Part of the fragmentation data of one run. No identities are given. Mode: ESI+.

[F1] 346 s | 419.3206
MZ intensity
133.0844 5
162.1110 22
163.1172 45
190.0838 7
191.0900 90
192.0960 100
209.1228 64
373.3160 7

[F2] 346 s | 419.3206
MZ intensity
163.0945 6
191.0899 14
192.0902 13
208.1420 11
209.0988 100
372.2732 7
373.2792 10
400.3184 17
401.2690 26

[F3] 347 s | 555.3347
MZ intensity
229.2770 42
273.2832 23
353.4278 22
373.3743 16
415.2969 32
467.4609 25
483.2138 24
487.1604 100
495.2926 32
497.2953 23
499.2594 26
517.2895 26
519.5307 18
523.4016 28
525.4628 20
536.4596 20
537.4197 92
538.2582 31

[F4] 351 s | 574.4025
MZ intensity
257.2072 6
417.4399 5
424.3510 5
484.3197 7
487.2992 19
488.3026 20
507.3663 5
516.7021 6
529.4984 9
530.1261 4
539.4575 5
542.5159 9
543.3029 4
555.8034 8
556.5922 100
557.4913 77
561.1376 6
565.4463 11

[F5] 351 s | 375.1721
MZ intensity
263.0475 47
319.1101 100
375.1730 61

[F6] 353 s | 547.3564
MZ intensity
475.1533 9
487.3346 35
488.2557 14
529.4305 15
530.4063 18
537.7851 23
538.5314 100

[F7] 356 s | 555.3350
MZ intensity
350.2966 17
418.3197 20
431.2949 21
481.1234 23
487.1638 71
495.2660 19
499.2542 43
500.1400 18
510.9870 30
512.7484 23
519.3861 19
522.3493 34
523.3518 45
532.1389 23
537.3663 64
538.4733 52
546.8984 34
549.3117 100

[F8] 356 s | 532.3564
MZ intensity
431.2152 13
487.2871 56
515.3597 100

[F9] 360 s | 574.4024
MZ intensity
437.2840 32
451.3440 30
454.2044 20
472.9584 45
475.2690 22
480.7354 93
481.5269 64
487.3443 45
488.1963 100
497.5293 37
508.0748 35
514.1645 24
516.4409 27
538.3395 23
547.7626 27
556.4233 87
557.5214 46
565.0992 99

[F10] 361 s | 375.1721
MZ intensity
263.0474 48
319.1100 100
375.1729 62

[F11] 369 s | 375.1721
MZ intensity
263.0473 46
319.1100 100
375.1729 59

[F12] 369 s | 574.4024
MZ intensity
234.8217 9
303.2257 7
357.1818 5
430.7385 9
432.3621 7
448.1942 12
481.2764 100
482.0554 34
487.1141 38
488.2913 67
494.8405 9
514.3229 11
517.2415 8
530.3830 8
556.4675 35
557.3284 30
565.1905 23
565.8796 48

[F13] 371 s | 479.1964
MZ intensity
339.1594 13
367.0305 4
369.1547 7
423.0854 100
447.1183 24

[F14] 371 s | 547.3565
MZ intensity
135.1426 6
257.0575 16
371.1838 6
457.3308 8
462.2350 8
469.2747 18
479.2325 58
483.9962 5
486.3356 4
487.2505 91
488.3415 44
489.4707 4
491.2880 12
515.2609 18
527.5093 4
529.1992 46
530.3303 100
538.5874 15

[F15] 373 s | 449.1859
MZ intensity
147.0349 8
242.9903 100
285.1205 6
392.1438 4
393.1061 21
417.1886 26

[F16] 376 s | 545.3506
MZ intensity
386.3285 22
389.2672 35
425.8632 27
460.0244 33
463.2221 32
471.0721 33
485.2440 100
487.3364 44
489.1831 46
491.9105 22
497.0952 31
502.0331 20
509.2345 33
510.3335 22
512.7343 22
519.1866 21
527.3842 52
528.3827 93

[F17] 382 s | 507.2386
MZ intensity
225.0258 9
313.8289 12
339.3153 12
371.1109 9
399.8587 83
401.1834 18
414.8380 90
418.8991 9
433.1797 13
435.2620 9
439.2735 15
447.2133 95
449.1582 100
471.1284 10
479.5208 15
489.2218 42
490.2862 63
498.8900 46

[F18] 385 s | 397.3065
MZ intensity
233.2360 7
235.2299 16
271.2104 49
321.2906 7
323.2923 11
325.2129 10
337.1426 81
338.1000 13
339.1482 18
340.9835 17
355.1989 10
359.3513 15
361.3583 18
365.3998 11
379.3029 100
380.3109 30
381.9627 8
388.9151 10

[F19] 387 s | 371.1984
MZ intensity
83.0246 6
101.0269 5
158.9713 51
164.9763 9
211.0076 6
215.0268 100
315.0806 7

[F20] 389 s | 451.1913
MZ intensity
146.9985 13
147.9913 7
243.0211 100
244.0054 76
245.0228 88
417.1486 5
418.2195 13
419.1222 54

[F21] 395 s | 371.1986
MZ intensity
83.0853 6
158.9887 49
164.9630 8
211.0787 6
215.0208 100
315.0743 7

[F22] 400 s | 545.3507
MZ intensity
104.1071 11
133.0872 7
184.0737 100
185.0769 14
192.9576 16
210.9997 5
238.1190 25
345.1378 44
362.2690 9
363.1484 15
371.1620 9
442.3161 17
452.7035 5
460.3295 8
484.2837 10
485.1064 5
486.3044 6
527.3305 6

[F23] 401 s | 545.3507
MZ intensity
184.0565 18
345.2062 24
385.2509 12
459.9869 12
467.7466 12
473.6843 100
474.5312 18
485.1433 99
486.2294 76
487.2540 36
489.2051 9
501.0573 13
509.2694 19
510.2437 9
513.4407 25
527.3079 77
528.4172 19
536.3833 9

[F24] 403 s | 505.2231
MZ intensity
406.9890 4
444.3825 8
445.2704 13
471.3895 8
472.4771 15
473.3797 6
486.4550 11
487.4080 34
488.3401 100

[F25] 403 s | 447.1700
MZ intensity
131.1086 7
177.0556 8
209.0865 10
215.1717 11
216.2023 9
223.1158 19
224.0524 6
258.9821 38
259.9665 7
272.2552 18
279.0594 28
280.1504 16
335.0464 47
336.1263 79
391.0812 100
392.1156 83
429.4267 7
430.4954 19

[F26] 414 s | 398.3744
MZ intensity
87.0652 10
269.1335 100
334.2176 4
380.6572 7
381.2896 32

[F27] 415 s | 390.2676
MZ intensity
180.0477 14
326.2896 100
358.1956 33

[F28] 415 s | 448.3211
MZ intensity
129.0066 37
131.0243 39
141.1143 11
142.1089 7
148.0612 12
191.0996 5
192.1555 8
209.1091 27
210.0941 18
289.0753 10
290.2025 13
348.6836 9
390.2668 24
402.3721 6
429.4294 18
430.5146 78
431.5088 100
439.8106 5

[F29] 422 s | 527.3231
MZ intensity
135.1207 4
191.1042 52
388.3574 7
398.1258 45
454.2261 37
467.1908 5
510.2112 100

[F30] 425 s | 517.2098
MZ intensity
311.0065 100
377.0487 10
433.1090 5
485.1605 8
499.3634 14
500.3058 22

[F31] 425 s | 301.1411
MZ intensity
231.1386 1
240.2331 2
245.0783 1
283.2061 2
283.2828 2
301.1434 100

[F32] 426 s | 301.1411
MZ intensity
167.0862 12
213.1709 4
228.2339 20
229.2440 18
231.1400 6
240.2646 18
241.2126 9
245.2530 6
255.2334 15
259.1638 9
265.2485 3
271.2543 3
272.2794 4
273.2655 12
282.2496 7
283.2408 63
284.2422 3
301.1381 100

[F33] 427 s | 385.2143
MZ intensity
129.1580 13
157.1165 5
175.0869 6
255.1136 9
273.0444 6
281.1390 12
282.2701 7
299.2664 6
311.2238 22
325.2003 19
326.1979 100
327.3029 19
329.1024 13
344.2050 20
349.2726 6
353.3930 20
367.2992 43
368.3711 10

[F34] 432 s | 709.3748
MZ intensity
184.0391 19
624.4163 30
633.3220 8
648.7446 10
649.4789 26
650.5741 9
651.4007 50
665.0854 12
665.8382 8
666.4961 20
671.0320 12
673.0580 22
677.1865 23
679.3407 12
683.3384 10
691.3992 79
692.4958 100
701.0090 8

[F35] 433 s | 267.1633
MZ intensity
111.1241 6
123.1354 12
130.0232 8
143.0984 5
155.1370 7
159.1289 5
169.1304 26
177.1429 8
183.0796 23
185.1834 6
197.1957 19
207.2462 7
209.0592 9
211.1802 27
221.1566 7
225.0623 18
231.2341 16
249.0945 100

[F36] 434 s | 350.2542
MZ intensity
143.1102 6
144.1898 5
171.1133 100
218.1690 87

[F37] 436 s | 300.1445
MZ intensity
90.1068 15
100.0932 8
104.0728 38
228.2718 14
229.2555 8
230.1821 12
240.0990 8
254.2061 10
255.2180 12
257.3123 10
264.2139 12
265.2378 11
268.2058 35
271.2496 16
280.9276 12
282.1875 100
283.3232 88
284.0913 7

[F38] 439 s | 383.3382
MZ intensity
98.9875 41
121.0285 73
154.8490 56
155.1190 64
172.1447 86
173.0932 57
197.0587 54
267.1626 100
289.0888 61
294.2431 73

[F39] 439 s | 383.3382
MZ intensity
155.1539 11
173.1866 16
271.2479 43
273.3269 10
291.2821 13
295.2585 11
298.9727 12
309.2220 33
323.1917 55
325.2318 83
327.3066 10
337.3215 19
340.1963 13
341.2891 26
346.8605 10
351.2639 27
365.2427 100
366.2529 36

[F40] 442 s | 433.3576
MZ intensity
131.1120 13
132.0961 12
146.1118 30
191.1333 100
223.1596 13
401.3320 13

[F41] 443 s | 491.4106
MZ intensity
133.0862 30
146.1119 24
150.0781 16
164.9210 59
190.9692 17
191.1333 100
262.9901 98
281.0000 24
323.1049 21
345.1439 19
349.1617 10
357.1459 20
371.1630 61
379.1677 55
401.3313 77
431.2405 38
435.1268 21
435.2301 25

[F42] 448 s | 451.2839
MZ intensity
177.1105 16
257.2339 17
265.0451 10
273.2289 11
283.2238 16
301.3206 10
391.1163 30
392.2052 13
393.2741 17
395.1493 12
405.4430 12
407.2248 12
410.2850 17
415.2925 24
419.3161 14
423.1171 12
433.2773 100
434.3185 18

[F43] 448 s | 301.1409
MZ intensity
240.2327 3
255.2097 1
255.2518 1
283.2073 2
301.1438 100

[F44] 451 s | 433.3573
MZ intensity
215.2097 13
223.0486 11
244.9845 14
271.1767 6
279.0667 34
321.0347 35
335.1577 38
377.0443 100
401.2829 100

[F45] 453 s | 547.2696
MZ intensity
319.9599 6
457.4839 5
462.0685 5
470.4512 4
486.3084 6
487.2418 20
488.4889 7
489.2351 13
490.0958 4
491.1657 100
511.2713 12
515.2762 4
528.3954 8
529.3533 74
530.3233 56

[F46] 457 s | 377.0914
MZ intensity
195.1480 8
215.1897 6
223.0784 10
279.0731 46
320.9872 100

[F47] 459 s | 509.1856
MZ intensity
162.1399 4
191.0294 14
192.0442 14
209.1039 27
210.0971 25
215.0785 9
241.1837 5
271.1176 22
279.0635 14
321.0194 9
335.1279 58
397.0224 16
453.0575 100
463.5567 18
491.5694 30

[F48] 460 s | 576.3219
MZ intensity
250.1751 6
348.1367 13
349.1267 100
491.0180 9
491.9997 4
515.4772 5
516.3949 6
517.3256 7
518.2458 16
519.0258 5
544.3319 14
558.3541 11
559.2846 22
576.3203 42

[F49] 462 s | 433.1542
MZ intensity
215.1450 10
223.0127 9
245.0015 11
271.1544 6
279.0574 28
320.9640 33
335.1559 52
377.0164 100

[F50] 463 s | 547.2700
MZ intensity
320.1460 16
404.2597 11
429.0439 9
457.4138 9
462.0961 8
462.9360 8
465.2151 10
470.2922 17
487.2573 30
489.1608 30
490.1060 8
491.1334 43
503.2260 14
514.5110 6
515.3570 14
528.4102 11
529.3536 85
530.4117 100

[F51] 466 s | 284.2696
MZ intensity
74.0921 68
228.2751 17
266.1917 9
267.1696 10
284.2687 100

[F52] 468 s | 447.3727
MZ intensity
131.1120 24
132.0960 28
132.1151 8
133.0992 9
146.1118 52
147.1152 20
163.1379 4
205.1489 100
206.1528 56
237.1754 12
238.1787 9
370.3094 7
416.3514 16

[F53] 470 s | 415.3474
MZ intensity
131.1121 63
132.0771 5
132.0961 23
141.0703 9
142.0734 5
159.0809 6
205.1490 100
227.0473 6
228.0507 5
229.0522 5
342.2756 6

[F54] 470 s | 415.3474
MZ intensity
132.0802 8
205.1359 81
341.3884 4
369.2831 100
397.3159 4

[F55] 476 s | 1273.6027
MZ intensity
337.0296 4
393.0857 8
525.1750 31
581.2438 100
637.3074 25

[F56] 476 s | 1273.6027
MZ intensity
525.1734 12
581.2277 38
637.3184 100

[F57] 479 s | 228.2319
MZ intensity
57.0089 41
74.0789 60
81.0827 89
175.1846 74
184.1807 37
193.1125 89
194.2349 100
210.0055 45
211.2379 20

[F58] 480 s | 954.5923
MZ intensity
107.0896 6
108.0958 100
286.2684 5
318.2948 11
581.2435 11

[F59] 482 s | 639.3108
MZ intensity
393.0872 5
394.0903 9
395.0922 7
526.1848 14
527.1873 32
582.2468 24
583.2498 100
639.3124 14

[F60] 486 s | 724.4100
MZ intensity
454.1906 17
468.1269 23
497.5497 23
534.1845 20
610.4911 22
638.4019 52
639.3559 23
651.5869 27
661.2051 23
664.0687 33
665.0308 19
666.3007 66
687.9437 19
688.5594 25
689.4119 17
692.4144 18
706.4987 100
707.3693 44

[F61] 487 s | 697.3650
MZ intensity
626.0700 35
637.2955 100
638.2336 13
659.3111 10
679.2381 7
680.4951 4
688.9420 14

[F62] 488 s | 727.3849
MZ intensity
313.1226 4
369.1830 38
557.2091 20
613.2700 82
614.2735 14
669.3326 100
670.3385 17
727.3844 5

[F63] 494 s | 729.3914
MZ intensity
223.9634 5
313.1206 8
338.0590 7
345.9206 6
358.0357 7
369.1825 41
370.1867 45
371.1883 11
438.4069 6
557.2074 13
558.2128 26
559.2121 11
613.2667 21
614.2739 100
615.2800 39
669.3256 15
670.3367 93
671.3399 67

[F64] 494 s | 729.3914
MZ intensity
669.3753 18
670.3044 100
671.2620 21

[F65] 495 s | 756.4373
MZ intensity
669.3387 100
739.4250 15
747.3179 16

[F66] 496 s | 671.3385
MZ intensity
181.0264 23
182.0300 6
245.0945 8
283.1097 11
284.1135 9
313.1205 25
314.1243 24
315.1270 9
369.1833 66
370.1867 91
371.1892 46
557.2077 12
558.2108 50
559.2129 46
613.2691 10
614.2734 82
615.2767 100
671.3397 56

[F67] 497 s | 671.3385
MZ intensity
369.1487 4
370.1515 6
558.1627 6
559.1472 4
613.6023 19
614.3723 100
615.1857 75

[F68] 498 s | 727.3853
MZ intensity
106.0325 4
109.0379 4
122.0101 4
172.8673 5
219.7957 6
369.1833 34
405.6801 4
460.9727 5
501.9913 4
505.2247 4
557.2101 14
613.2698 75
654.6035 5
669.3326 100
684.6619 5

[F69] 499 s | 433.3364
MZ intensity
134.0908 4
136.1064 4
162.1113 20
163.0956 4
163.1173 69
164.1013 5
191.1125 10
192.0965 5
204.0998 5
205.1060 100
206.1118 99
223.1387 67
372.3105 6
373.3164 26

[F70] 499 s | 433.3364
MZ intensity
206.2236 13
223.2016 100
372.3520 6
373.3511 18
400.4787 24
401.3298 60
414.3891 10
415.3533 15

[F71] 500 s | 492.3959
MZ intensity
296.9852 10
359.4331 14
369.0050 10
377.3606 11
384.0557 9
392.7697 10
394.9363 12
431.4883 16
432.4813 23
433.4165 36
434.4012 100
447.3980 13
452.8848 16
461.3860 8
474.4264 8
475.4858 25
482.9041 12
483.7982 46

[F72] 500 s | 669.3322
MZ intensity
181.0265 17
245.0945 7
283.1103 10
313.1207 28
369.1834 100
557.2083 53
613.2708 95
669.3333 45

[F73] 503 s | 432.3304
MZ intensity
204.1269 8
205.1003 18
222.1067 100
372.2988 17
399.3312 12
400.2771 71
413.3350 6
414.3044 21

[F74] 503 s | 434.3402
MZ intensity
162.1110 10
163.1170 41
164.1008 6
164.1212 35
165.1259 10
191.1113 5
192.1166 4
205.1055 42
206.1105 100
207.1151 80
208.1185 24
223.1384 13
224.1431 27
225.1464 19
374.3185 11
375.3233 18
416.3302 6
417.3371 6

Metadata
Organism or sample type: Homo sapiens
MS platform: LTQ Velos ETD
Preparation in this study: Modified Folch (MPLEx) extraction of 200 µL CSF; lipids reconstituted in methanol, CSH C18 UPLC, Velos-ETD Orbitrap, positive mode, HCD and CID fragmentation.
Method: lipidomics LC-MS/MS positive mode
Material: cerebrospinal fluid
Clinical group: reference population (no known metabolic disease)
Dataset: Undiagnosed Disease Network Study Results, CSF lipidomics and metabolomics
